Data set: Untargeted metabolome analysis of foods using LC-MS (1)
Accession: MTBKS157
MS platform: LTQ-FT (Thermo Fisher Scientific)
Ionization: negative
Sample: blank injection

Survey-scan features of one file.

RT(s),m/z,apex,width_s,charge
4824,353.213,2.0e3,116,1
4824,789.192,1.6e3,45,-
4824,313.236,1.4e3,98,-
4824,358.247,7.8e2,52,-
4824,405.264,6.4e2,100,-
4828,407.262,1.6e3,141,-
4828,460.372,8.4e2,39,-
4828,502.225,7.8e2,39,-
4828,295.226,5.2e2,200,-
4831,690.516,1.7e3,20,-
4831,613.796,1.7e3,16,-
4831,552.417,1.2e3,23,-
4834,359.259,1.2e3,142,-
4834,580.957,6.0e2,91,-
4837,422.262,6.1e2,126,-
4841,502.215,8.1e2,23,-
4844,407.280,1.1e3,141,-
4844,1266.955,9.4e2,20,-
4844,297.241,7.2e2,219,-
4844,1166.967,7.1e2,36,-
4844,1465.928,6.8e2,58,-
4844,299.221,6.3e2,26,-
4847,550.135,1.6e3,13,-
4847,786.433,9.8e2,20,-
4847,688.939,8.9e2,97,-
4851,552.131,1.4e3,41,-
4851,490.124,7.2e2,42,-
4851,514.159,6.5e2,33,-
4854,424.970,1.2e3,42,-
4854,394.616,1.2e3,42,-
4854,343.265,1.0e3,84,-
4854,502.235,9.4e2,9,-
4854,854.473,6.2e2,45,-
4857,516.723,5.4e2,188,-
4860,784.435,1.5e3,38,-
4860,403.249,1.3e3,32,-
4863,339.197,1.4e3,58,-
4863,460.361,1.2e3,38,-
4866,920.707,1.1e3,48,-
4870,613.839,1.6e3,12,-
